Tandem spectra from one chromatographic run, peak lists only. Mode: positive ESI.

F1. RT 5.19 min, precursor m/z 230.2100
 Peak m/z Abundance
 121.0638         8
 147.0809         8
 158.1919         8
 184.2008         9
 197.8769        12
 202.2167       100
 203.2187        15
 204.9667         7
 212.2020        43
 213.2046         8

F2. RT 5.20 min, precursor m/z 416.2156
 Peak m/z Abundance
  85.0311         2
 107.0843         4
 119.0856       100
 120.0887        10
 121.0909         3
 133.0650         3
 135.0801        13
 136.0854         3
 409.1648         3
 416.2170         2

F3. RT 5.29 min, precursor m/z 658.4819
 Peak m/z Abundance
  99.0793        12
 117.0906        89
 133.0861        11
 173.1149        11
 175.1328       100
 176.1365        11
 233.1753        49
 253.2203        11
 291.2141        28
 655.2846        12

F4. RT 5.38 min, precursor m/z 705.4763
 Peak m/z Abundance
 135.1162         5
 136.1189         5
 217.1940         7
 247.1683         5
 339.2729         8
 340.2758         8
 355.2623         6
 357.2775       100
 358.2823        35
 702.5067         6

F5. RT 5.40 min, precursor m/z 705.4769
 Peak m/z Abundance
 169.1022        14
 249.1852        13
 339.2683        11
 345.2079        14
 355.2651        32
 357.1471        14
 357.2784       100
 358.2812        22
 373.2709        23
 375.2895        14

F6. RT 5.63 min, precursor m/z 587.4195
 Peak m/z Abundance
  89.0598         5
 133.0848         6
 177.1124         2
 199.1693       100
 200.1722        13
 569.3895        13
 570.3939         5
 587.4182        10

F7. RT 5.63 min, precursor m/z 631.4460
 Peak m/z Abundance
  89.0602         4
 133.0857         7
 199.1691       100
 200.1717        12
 463.2525         2
 613.4150        12
 614.4277         5
 631.4465        13

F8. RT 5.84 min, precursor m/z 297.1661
 Peak m/z Abundance
  93.0645         8
  95.0506         5
  99.0484         5
 109.0633         5
 121.0733         7
 166.0338         6
 177.9292         6
 179.1407         5
 217.1978         5
 297.1646       100

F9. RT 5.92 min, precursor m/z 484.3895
 Peak m/z Abundance
  85.0994        22
  89.0604        50
 133.0857       100
 177.1147        18
 221.1380        27
 229.2169        20
 327.2027        31
 467.3549       100
 468.3600        35
 484.3855        86

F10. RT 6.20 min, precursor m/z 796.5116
 Peak m/z Abundance
 133.0851         3
 227.1996         3
 228.2035         3
 595.3308         2
 792.5582         2
 793.4777         9
 793.9777         7
 794.4774         4
 794.9827         1
 796.5121       100

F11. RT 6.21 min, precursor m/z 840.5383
 Peak m/z Abundance
 133.0861         2
 227.2009         4
 228.2029         2
 639.3569         3
 836.5925         2
 837.5043         4
 837.5878         1
 838.0096         3
 838.5076         1
 840.5378       100

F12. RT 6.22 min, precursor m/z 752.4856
 Peak m/z Abundance
  89.0601         2
 133.0851         2
 227.1997         2
 228.2031         2
 551.3053         3
 749.4492         3
 749.9506         2
 752.4858       100

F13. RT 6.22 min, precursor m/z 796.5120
 Peak m/z Abundance
 133.0854         1
 227.2011         3
 228.2033         2
 595.3311         3
 792.5620         2
 793.4777         2
 793.9796         2
 796.5122       100

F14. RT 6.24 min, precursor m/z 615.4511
 Peak m/z Abundance
  89.0597         7
 133.0858         7
 177.1119         3
 227.2003       100
 228.2034        15
 419.2230         2
 597.4203        10
 598.4233         4
 615.4515        11

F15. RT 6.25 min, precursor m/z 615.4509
 Peak m/z Abundance
  89.0601         6
 133.0856         6
 177.1120         4
 227.2001       100
 228.2034        16
 597.4206        17
 598.4247         6
 615.4512        17

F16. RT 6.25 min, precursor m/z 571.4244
 Peak m/z Abundance
  89.0598         6
 133.0859         5
 177.1118         2
 227.2005       100
 228.2035        16
 553.3951        13
 554.3984         4
 571.4257         7

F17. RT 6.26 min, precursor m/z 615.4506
 Peak m/z Abundance
  89.0601         5
 133.0862         6
 177.1114         3
 227.2004       100
 228.2038        16
 597.4209        17
 598.4248         6
 615.4500        18

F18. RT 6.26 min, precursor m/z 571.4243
 Peak m/z Abundance
  89.0602         4
 133.0857         4
 177.1122         2
 227.2002       100
 228.2036        15
 553.3950        12
 554.3981         4
 571.4246         8

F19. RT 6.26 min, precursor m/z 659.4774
 Peak m/z Abundance
  89.0599         6
 133.0858         5
 177.1119         3
 227.2003       100
 228.2038        16
 463.2529         2
 597.4209         3
 641.4485         9
 642.4495         3
 659.4778        14

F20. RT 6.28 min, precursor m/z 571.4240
 Peak m/z Abundance
  89.0600         4
 133.0856         5
 227.2003       100
 228.2035        15
 553.3953        14
 554.3994         4
 571.4252         8

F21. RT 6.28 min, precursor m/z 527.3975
 Peak m/z Abundance
  89.0599         3
 133.0854         3
 227.2002       100
 228.2038        15
 509.3685        14
 510.3712         4
 527.3959         4

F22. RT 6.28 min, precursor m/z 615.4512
 Peak m/z Abundance
  89.0598         4
 133.0859         5
 177.1119         3
 227.2001       100
 228.2033        14
 553.3945         2
 597.4214        10
 598.4247         4
 615.4511        11

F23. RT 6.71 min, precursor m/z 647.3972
 Peak m/z Abundance
  89.0618         7
  95.0894         7
 227.2005        14
 285.2504         7
 325.2709         9
 525.3383         7
 585.3645        11
 644.4037         8
 645.4133        19
 647.4014       100

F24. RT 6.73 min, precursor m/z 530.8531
 Peak m/z Abundance
  89.0617        17
 133.0864        17
 177.1116        10
 211.2055         8
 255.2306       100
 256.2374        14
 315.2204         9
 522.3471         9
 529.3485        10
 530.8555        11

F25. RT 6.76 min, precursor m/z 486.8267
 Peak m/z Abundance
  89.0605        11
 123.1165         4
 133.0847        11
 144.0794         4
 177.1137         4
 255.2315       100
 256.2367        22
 373.2163         4
 478.3076         5
 485.3097         7

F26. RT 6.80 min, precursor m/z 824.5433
 Peak m/z Abundance
 255.2305         3
 256.2361         3
 257.2380         1
 595.3328         2
 820.5859         2
 824.5443       100

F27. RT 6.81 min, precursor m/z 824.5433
 Peak m/z Abundance
 255.2311         3
 256.2359         2
 595.3328         2
 820.5847         2
 824.5436       100

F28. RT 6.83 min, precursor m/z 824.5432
 Peak m/z Abundance
 255.2317         3
 256.2343         2
 595.3340         2
 820.5969         2
 824.5436       100

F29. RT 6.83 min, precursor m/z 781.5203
 Peak m/z Abundance
 779.5140       100
 781.5202        11

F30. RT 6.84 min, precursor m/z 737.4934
 Peak m/z Abundance
 735.4874       100
 737.4936        11

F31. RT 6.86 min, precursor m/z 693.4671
 Peak m/z Abundance
 691.4611       100
 693.4674        10

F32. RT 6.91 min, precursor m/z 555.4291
 Peak m/z Abundance
  89.0603         3
 133.0861         3
 255.2319       100
 256.2351        17
 537.4000        13
 538.4047         4
 555.4296         5

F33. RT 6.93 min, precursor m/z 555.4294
 Peak m/z Abundance
  89.0601         2
 133.0853         3
 255.2315       100
 256.2349        17
 537.3995        19
 538.4030         6
 555.4294         9

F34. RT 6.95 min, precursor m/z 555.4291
 Peak m/z Abundance
  89.0599         2
 133.0863         3
 255.2311       100
 256.2351        16
 537.3987        14
 538.4032         5
 555.4322         6

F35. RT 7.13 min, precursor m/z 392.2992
 Peak m/z Abundance
 140.0750         9
 149.1363        14
 174.1342        11
 209.1008        11
 227.1992       100
 228.2015        47
 229.2015        15
 243.2118        15
 327.2122        10
 327.3129         8

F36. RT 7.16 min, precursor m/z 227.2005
 Peak m/z Abundance
  79.0557        11
  86.0588         7
 135.1160         6
 155.9715         6
 227.1997       100

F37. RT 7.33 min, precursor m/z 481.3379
 Peak m/z Abundance
  87.0452         4
  89.0594        17
 133.0854        20
 175.0928         5
 177.1107        12
 221.1396         6
 239.2368         3
 265.1599         4
 283.2626       100
 284.2650        27

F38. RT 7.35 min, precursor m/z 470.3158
 Peak m/z Abundance
  89.0589         6
  95.0854         4
 133.0828         5
 163.1483         4
 166.0900         9
 239.2385        13
 283.2628       100
 284.2664        15
 357.2782         5
 470.3122        10

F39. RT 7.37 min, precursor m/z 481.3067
 Peak m/z Abundance
  89.0597         4
 109.1011         2
 133.0849         9
 171.1361         2
 177.1135         4
 239.2385         3
 283.2638        45
 284.2655         8
 479.3276         2
 481.3073       100

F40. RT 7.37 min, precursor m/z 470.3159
 Peak m/z Abundance
  85.1024         7
  89.0612         9
  97.1042         4
 123.1156         7
 133.0867        10
 144.0764         5
 239.2399         7
 283.2618       100
 284.2668        21
 470.3151        10

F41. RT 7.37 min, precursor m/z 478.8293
 Peak m/z Abundance
  89.0602        18
  98.9879         8
 109.1023         9
 133.0858        15
 144.0772         6
 165.0327         6
 177.1127        11
 269.2048         6
 283.2622       100
 284.2666        35

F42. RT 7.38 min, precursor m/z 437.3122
 Peak m/z Abundance
  87.0456         6
  89.0596        25
  98.9847         5
 133.0870        37
 177.1132         8
 221.1378         6
 239.2311         6
 283.2627       100
 284.2659        22
 377.2675        13

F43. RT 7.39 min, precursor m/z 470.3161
 Peak m/z Abundance
  85.0993         7
  89.0603         9
 102.0640         7
 133.0858        14
 199.1737         8
 236.1606         7
 283.2648       100
 284.2660        31
 415.3694        10
 443.3107         8

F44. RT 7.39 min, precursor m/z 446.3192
 Peak m/z Abundance
  80.0559         5
  83.0861         7
  98.9838         5
 137.1290         5
 144.0717         8
 149.0933         5
 199.1651         5
 283.2618       100
 284.2626        14
 329.1871         7

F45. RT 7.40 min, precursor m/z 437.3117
 Peak m/z Abundance
  87.0436        10
  89.0608        35
  95.0873         6
 133.0843        15
 177.1120        36
 221.1369         8
 239.2340        10
 283.2619       100
 284.2657        16
 285.2707         8

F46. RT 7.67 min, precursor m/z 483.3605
 Peak m/z Abundance
  80.0539         9
  85.1037         9
  89.0597        32
 166.0912        10
 169.1244        11
 265.1631        10
 283.2577        11
 480.3267        12
 481.3004        14
 481.3485       100

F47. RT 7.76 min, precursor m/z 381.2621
 Peak m/z Abundance
 111.1169         6
 153.1621         7
 230.1003         6
 259.2438         6
 286.2343         9
 321.3109         6
 333.2919         6
 338.3408         7
 379.2979        10
 381.2604       100

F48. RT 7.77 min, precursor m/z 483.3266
 Peak m/z Abundance
 225.1817         7
 226.1831         6
 254.2303         7
 277.2548         7
 279.1570         8
 404.7556         6
 421.1531         6
 481.2582         8
 481.3461       100
 483.3316        85

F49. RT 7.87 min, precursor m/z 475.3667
 Peak m/z Abundance
  89.0603        16
 117.0905        33
 171.1372       100
 199.1660        31
 200.1682        13
 227.1997        39
 233.1935        10
 311.2939        14
 324.3226        21
 473.3005        13

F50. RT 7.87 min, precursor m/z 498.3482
 Peak m/z Abundance
  89.0599        28
 133.0846        19
 177.1121        13
 267.2707         8
 311.2947       100
 312.2986        30
 357.2771         8
 495.3170         9
 495.5768         6
 498.3503        41

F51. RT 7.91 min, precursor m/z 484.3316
 Peak m/z Abundance
  85.0999         3
  89.0604         9
  95.0845         5
  99.1173         4
 123.1178         4
 175.1353         4
 177.1106         4
 311.2948       100
 312.2981        25
 481.3535         4

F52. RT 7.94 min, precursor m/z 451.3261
 Peak m/z Abundance
  89.0587        19
  98.9846         4
 124.0799         4
 133.0868        21
 177.1123        14
 183.1756         8
 283.1722         4
 299.9742         4
 311.2937       100
 312.2945        14

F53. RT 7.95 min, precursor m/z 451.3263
 Peak m/z Abundance
  89.0598        29
  98.9819         7
 133.0855        24
 134.0878         7
 177.1126        38
 183.1677        11
 221.1375        10
 311.2943       100
 312.2952        36
 448.8012         7

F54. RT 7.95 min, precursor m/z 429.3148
 Peak m/z Abundance
  89.0578        22
  96.0955        10
 133.0872        37
 177.1097        17
 221.1301         8
 227.1934         8
 228.2023         6
 311.2950       100
 312.2948        16
 397.2502         7

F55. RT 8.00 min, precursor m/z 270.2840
 Peak m/z Abundance
  93.0719         9
  96.0864         5
 109.0582         7
 111.1150         6
 121.0995         7
 270.2820       100

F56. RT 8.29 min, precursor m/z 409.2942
 Peak m/z Abundance
  80.0573         6
  97.0644         5
 101.0576         6
 107.0874         6
 109.1030         5
 121.1018         5
 171.1358         6
 201.0190         7
 317.0305         7
 409.2918       100

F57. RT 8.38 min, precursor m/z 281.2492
 Peak m/z Abundance
  83.0858        75
  85.0677        43
  95.0847        45
 121.1028        57
 125.0964        58
 161.1292       100
 182.1251        57
 182.1893        58
 259.8912        57
 281.2534        81

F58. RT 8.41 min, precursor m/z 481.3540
 Peak m/z Abundance
  87.0444        12
 151.1453         5
 174.9187         8
 175.1446         9
 177.1264         5
 215.1482         5
 346.3826         5
 405.1205         5
 441.2397         8
 481.3512       100

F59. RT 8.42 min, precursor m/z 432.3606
 Peak m/z Abundance
  98.9837        42
 125.0577         9
 147.0770         8
 152.0850         8
 164.0816        23
 191.1074       100
 192.1143         8
 214.9888        10
 248.0137         9
 432.3589        44

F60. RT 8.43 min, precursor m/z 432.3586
 Peak m/z Abundance
  83.0866        14
  98.9835        42
 123.0846        11
 151.0754        21
 164.0807        20
 189.0901        17
 191.1063        90
 192.1067        16
 210.9897         9
 432.3577       100

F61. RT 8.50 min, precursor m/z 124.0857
 Peak m/z Abundance
  99.6481        11
 124.0857       100

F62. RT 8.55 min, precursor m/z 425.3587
 Peak m/z Abundance
  84.0464         4
  86.0976         4
 123.0785         4
 132.1021         4
 257.1877         3
 270.3127         5
 385.3376         4
 405.3099         4
 423.3305         4
 425.3630       100

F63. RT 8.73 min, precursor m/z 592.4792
 Peak m/z Abundance
  99.0807        29
 117.0899        47
 171.1353        68
 175.1312        39
 227.2024        30
 255.2309       100
 256.2373        37
 310.3141        25
 311.3086        31
 592.4838        52

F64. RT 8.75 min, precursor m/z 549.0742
 Peak m/z Abundance
 117.0919       100
 175.1346        93
 199.1669        71
 204.1534        39
 227.1979        72
 233.1719        26
 282.2784        28
 311.2949        80
 513.4625        28
 547.4620        34

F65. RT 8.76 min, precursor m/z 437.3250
 Peak m/z Abundance
  98.9853       100
 195.1206         8
 198.0096         7
 218.0026        10
 234.0251        19
 368.2656         8
 418.1895         9
 435.2099        10
 435.3087        10
 437.3300        89

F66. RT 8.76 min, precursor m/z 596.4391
 Peak m/z Abundance
  81.0302        23
  86.0616        39
  87.0450        58
 117.0571        30
 117.0917        57
 175.1333        24
 186.1243        20
 263.2362        40
 299.2597       100
 327.3343        23

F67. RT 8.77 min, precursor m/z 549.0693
 Peak m/z Abundance
  87.0428        21
 115.0738        24
 117.0905       100
 171.1377        36
 175.1325        62
 199.1684        51
 204.1564        20
 227.1979        55
 228.2045        22
 233.1720        47

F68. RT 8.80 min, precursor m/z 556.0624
 Peak m/z Abundance
  81.0312         5
 117.0902        20
 175.1307        17
 186.1188         8
 233.1698         8
 281.2455         5
 302.2132         5
 331.2018         5
 553.4080       100
 554.4137        36

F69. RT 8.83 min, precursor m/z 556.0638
 Peak m/z Abundance
  81.0312        34
 117.0907       100
 175.1332        56
 186.1240        40
 215.1442        25
 227.2005        19
 233.1698        22
 273.1857        23
 291.2124        17
 553.4079        19

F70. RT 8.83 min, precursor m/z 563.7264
 Peak m/z Abundance
  81.0329        13
 117.0892        19
 175.1369        13
 282.2764        27
 310.3046        10
 527.4804        17
 544.4862        12
 545.5024        16
 561.3256        32
 561.4886       100

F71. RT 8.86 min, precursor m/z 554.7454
 Peak m/z Abundance
  81.0335        14
  95.0881        13
  99.0791        22
 117.0905       100
 157.1215        12
 175.1319        35
 186.1242        25
 231.1556        12
 233.1772        15
 255.2309        31

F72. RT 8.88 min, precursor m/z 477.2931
 Peak m/z Abundance
  87.0429         4
  89.0578         2
  98.9839       100
 253.0457         4
 267.1729        12
 271.0552         3
 365.1697         6
 421.2274         4
 435.3612        12
 436.3725         4

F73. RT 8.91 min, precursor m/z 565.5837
 Peak m/z Abundance
  81.0292        19
  97.1024        17
 117.0924        50
 175.1289        23
 186.1232        19
 282.2805       100
 309.3269        34
 310.3145        68
 311.3103        20
 562.3370        21

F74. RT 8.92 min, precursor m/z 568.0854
 Peak m/z Abundance
 108.0863        19
 117.0907       100
 146.1117        27
 175.1318        51
 233.1738        29
 282.2811        91
 283.2801        34
 310.3103        67
 565.5735        81
 566.5693        38

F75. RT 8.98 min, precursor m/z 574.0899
 Peak m/z Abundance
 117.0900       100
 175.1313        43
 177.1369        14
 186.1275        17
 199.1334        23
 215.1472        17
 233.1774        50
 291.2150        21
 311.2932        20
 331.2233        13

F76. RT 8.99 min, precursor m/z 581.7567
 Peak m/z Abundance
  99.0803        16
 117.0905        31
 121.1009        18
 159.0997        18
 175.1308        24
 215.1448        26
 545.4920        14
 546.5074        15
 561.4889       100
 562.4906        34

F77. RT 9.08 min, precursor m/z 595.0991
 Peak m/z Abundance
  87.0462       100
 117.0880        38
 157.1222        32
 175.1293        57
 233.1731        31
 255.2341        36
 310.3055        45
 327.3334        39
 593.5127        60
 593.5920        39

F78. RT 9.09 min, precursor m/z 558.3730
 Peak m/z Abundance
  85.1006        41
  87.0432        42
 124.0855        50
 223.1677        35
 283.2636        40
 303.2418        51
 307.2599        55
 431.3820        37
 556.3915        48
 558.3710       100

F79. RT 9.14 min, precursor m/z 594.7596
 Peak m/z Abundance
 117.0908       100
 175.1300        90
 186.1237        46
 203.1269        17
 215.1449        24
 233.1738        33
 244.1637        24
 291.2174        18
 310.3079        41
 327.3459        17

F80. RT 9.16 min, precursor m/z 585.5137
 Peak m/z Abundance
 101.0616        22
 117.0909       100
 146.1113        41
 175.1331        84
 204.1548        32
 233.1754        35
 465.4701        50
 558.0105        16
 582.4367        22
 583.4474        80

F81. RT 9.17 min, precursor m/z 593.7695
 Peak m/z Abundance
 108.0871        18
 117.0907       100
 175.1331        63
 176.1375        18
 186.1211        33
 215.1432        18
 233.1800        21
 244.1647        18
 291.2195        26
 310.3062        36

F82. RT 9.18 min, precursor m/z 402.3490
 Peak m/z Abundance
  83.0836         8
 123.0450        12
 135.0840         7
 136.0507         9
 137.0600        44
 138.0651        25
 177.0929        35
 215.9993         9
 400.3096         9
 402.3450       100

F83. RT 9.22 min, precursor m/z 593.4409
 Peak m/z Abundance
  81.0327        19
  87.0452        24
 117.0912       100
 175.1326        52
 186.1237        33
 233.1714        34
 244.1636        13
 273.1837        29
 311.3064        12
 349.2533        14

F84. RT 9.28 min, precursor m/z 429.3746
 Peak m/z Abundance
  85.1024        13
 123.1183        19
 151.0736        19
 165.0901       100
 167.0698        46
 191.1086        26
 193.0832        14
 287.2021        13
 427.3012        46
 427.3612        19

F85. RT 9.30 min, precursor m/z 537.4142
 Peak m/z Abundance
  83.0838         4
 198.9079         9
 281.3044         4
 282.2777        26
 283.2828         3
 299.3067         7
 300.3166         3
 383.8531         3
 517.4622         4
 537.4136       100

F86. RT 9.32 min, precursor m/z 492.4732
 Peak m/z Abundance
  98.9850       100
 133.0673        20
 149.1259        22
 189.1702        21
 236.2158        35
 236.2390        75
 237.2443        21
 252.2617        22
 264.2666        54
 435.3655        27

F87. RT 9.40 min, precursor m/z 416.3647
 Peak m/z Abundance
  89.0613         9
 119.0836        34
 147.1177         9
 149.0150         9
 150.0679        13
 151.0741        24
 152.0791        22
 205.1240        10
 375.0202        12
 416.3659       100

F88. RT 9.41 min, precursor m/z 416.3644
 Peak m/z Abundance
 110.1389         5
 119.0866         5
 149.0968         7
 150.0665        23
 151.0752        71
 152.0817        14
 163.0720         5
 177.0905        14
 191.1066        14
 416.3630       100

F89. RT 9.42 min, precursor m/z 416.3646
 Peak m/z Abundance
 122.0728         4
 150.0682        14
 151.0748        66
 152.0798         6
 165.0907         4
 177.0915         4
 191.1071        13
 192.1092         4
 205.1200         6
 416.3654       100

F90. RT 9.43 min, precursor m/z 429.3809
 Peak m/z Abundance
 131.9853        16
 151.0754        19
 163.1148        43
 165.0932        66
 167.0665        36
 177.0918        35
 189.0936        21
 216.1603        14
 420.3070        19
 427.3023       100

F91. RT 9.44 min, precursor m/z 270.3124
 Peak m/z Abundance
  91.0554         6
 171.0837         7
 172.9714         6
 177.1276         6
 270.3137       100

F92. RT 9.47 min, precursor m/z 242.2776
 Peak m/z Abundance
  81.0715        17
  85.1017       100
 113.1294        14

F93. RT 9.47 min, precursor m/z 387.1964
 Peak m/z Abundance
  89.0575         4
 149.0254         5
 182.1597         4
 190.8920         7
 223.2177         8
 327.1757         5
 327.8295         4
 341.1948         5
 385.2492        14
 387.1995       100

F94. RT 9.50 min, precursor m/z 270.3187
 Peak m/z Abundance
  85.1022       100
  98.9894        64
 139.1458        96
 212.2372        68
 217.9782        89
 251.1311        64

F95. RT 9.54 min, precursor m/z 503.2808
 Peak m/z Abundance
 183.1732         7
 184.1351         7
 198.1546        12
 205.1908         8
 354.2454         7
 411.2795         7
 457.2834        13
 501.3247        22
 501.3799        10
 503.2860       100

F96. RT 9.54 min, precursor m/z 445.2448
 Peak m/z Abundance
 125.0951        13
 140.0766        12
 163.0745        11
 165.0936        17
 205.1162        13
 399.2331        23
 429.3737        14
 443.2614        15
 443.2926        27
 443.3350       100

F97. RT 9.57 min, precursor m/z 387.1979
 Peak m/z Abundance
 111.1172         5
 121.0990         6
 135.1100         6
 195.0956         5
 230.1477         8
 329.1906         5
 341.1971         9
 385.2580        26
 385.3544         8
 387.1993       100

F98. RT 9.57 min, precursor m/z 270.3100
 Peak m/z Abundance
 126.0831         5
 127.1327         4
 209.1536         3
 226.2537         6
 270.3131       100

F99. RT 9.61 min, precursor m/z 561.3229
 Peak m/z Abundance
 124.0867        26
 282.2762        28
 285.1868         6
 310.3081         6
 515.3162        20
 547.3594         6
 559.2886         8
 559.3843        98
 559.4814         8
 561.3221       100

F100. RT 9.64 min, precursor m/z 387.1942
 Peak m/z Abundance
  80.9472        24
 135.1139        19
 137.1351        24
 217.0879        25
 295.1940        19
 339.3509        37
 347.2273        27
 385.2310        43
 385.2592        73
 385.2858       100

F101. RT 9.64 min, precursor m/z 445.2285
 Peak m/z Abundance
  97.1033        20
 139.0694        32
 206.1905        15
 234.1541        21
 261.7965        19
 308.8635        17
 381.0634        17
 399.2312        26
 443.2949        90
 443.3338       100

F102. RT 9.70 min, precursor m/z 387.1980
 Peak m/z Abundance
  89.0635         5
 109.1017         7
 133.0837         7
 288.2324         7
 292.9349         5
 311.1097         7
 341.1866        14
 351.1960         5
 385.2587        51
 387.2011       100

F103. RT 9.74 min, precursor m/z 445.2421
 Peak m/z Abundance
 166.0843         7
 203.1015        11
 341.1888        16
 353.2357         9
 399.2326        16
 400.2485        13
 442.4123         7
 443.2961        22
 443.3334        44
 445.2401       100

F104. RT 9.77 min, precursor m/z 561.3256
 Peak m/z Abundance
 117.0865         6
 124.0877        10
 282.2790        11
 310.3192        10
 458.2784         8
 515.3209         6
 558.5278         6
 559.3835       100
 559.5289         9
 561.3238        98

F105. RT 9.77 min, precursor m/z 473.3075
 Peak m/z Abundance
  98.9849        60
 116.9929        14
 123.1179         8
 143.1058         6
 161.1291         6
 176.0910         6
 267.1767        11
 305.1555         6
 411.2930         7
 471.3292       100

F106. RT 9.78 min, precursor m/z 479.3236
 Peak m/z Abundance
  83.0867        11
  98.9853       100
 100.9874         9
 137.1323         9
 226.2049        13
 267.1268        11
 275.1235         8
 341.2139        13
 436.3672        12
 479.3255        62

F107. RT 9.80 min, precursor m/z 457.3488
 Peak m/z Abundance
 109.1029        55
 153.0046        74
 180.8731        58
 197.0619        47
 289.1519        74
 347.3242        76
 411.2700       100
 417.3268        66
 441.0824        58
 455.3032        84

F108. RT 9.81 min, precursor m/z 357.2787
 Peak m/z Abundance
  95.0857        10
 106.0947        11
 123.0868        16
 123.1185        16
 175.1486        13
 205.1283        11
 205.1635        12
 249.1841        13
 355.2751        13
 357.2822       100

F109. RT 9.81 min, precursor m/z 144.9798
 Peak m/z Abundance
 121.9644       100
 123.9648         4
 131.9635        15
 144.9805        17

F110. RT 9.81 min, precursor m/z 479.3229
 Peak m/z Abundance
  87.0450        11
  98.9839       100
 116.9942        23
 221.1352        12
 227.1923        10
 251.0493        10
 328.2072        11
 435.3645        18
 436.3668        17
 479.3198        68

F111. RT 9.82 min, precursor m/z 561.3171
 Peak m/z Abundance
 124.0901        15
 133.0913         5
 282.2822         8
 309.3371         8
 310.3130        10
 515.3162         7
 516.3311         8
 559.3833       100
 559.5152        10
 561.3228        90

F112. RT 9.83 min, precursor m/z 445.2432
 Peak m/z Abundance
 133.0905         5
 149.0432         5
 221.1385         4
 299.1542         5
 307.3012         4
 341.1928         9
 399.2281        10
 443.2526         8
 443.3257        29
 445.2414       100

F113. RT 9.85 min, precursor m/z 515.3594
 Peak m/z Abundance
  84.0435       100
  98.9858        64
 177.1086        54
 255.2333        49
 327.2008        56
 469.3079        56
 497.2330        58
 512.4976        58
 513.4026        53
 513.5167        58

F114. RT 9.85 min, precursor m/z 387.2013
 Peak m/z Abundance
  87.0435         6
  97.0980         6
 269.0806         4
 341.2052         6
 346.1010         4
 359.8730         5
 384.2901         5
 385.2152        14
 385.2572        24
 387.2056       100

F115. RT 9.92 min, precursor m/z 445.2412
 Peak m/z Abundance
  85.1024         6
 214.0526         6
 250.2656         6
 333.2934         7
 341.2077         6
 359.0212         7
 399.2323        15
 443.2870        15
 443.3346        39
 445.2392       100

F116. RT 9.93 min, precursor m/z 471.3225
 Peak m/z Abundance
 163.1499        44
 166.0938        51
 289.1755        51
 313.1878        51
 391.2477        63
 427.2580        44
 431.4152        44
 435.1940        58
 469.3156       100
 469.3843        47

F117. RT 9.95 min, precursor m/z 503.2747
 Peak m/z Abundance
 262.2523        20
 265.1789        28
 341.1959        30
 352.8165        19
 357.1841        35
 399.2296        31
 455.2472        18
 457.2896        62
 458.2846        19
 501.3289       100

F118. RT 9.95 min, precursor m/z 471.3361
 Peak m/z Abundance
  87.0474       100
 121.0984        82
 210.9984        61
 217.1574        58
 383.2850        73
 469.3218        67
 469.3973        76

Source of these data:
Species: Homo sapiens
Instrument: maXis
Study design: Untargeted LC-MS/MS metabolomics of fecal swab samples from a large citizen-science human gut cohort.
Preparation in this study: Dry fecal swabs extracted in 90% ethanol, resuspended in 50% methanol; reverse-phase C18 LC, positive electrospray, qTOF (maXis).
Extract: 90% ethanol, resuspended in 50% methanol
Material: feces
Clinical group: unhealthy (not otherwise specified)
Study: AmericanGut3K dataset
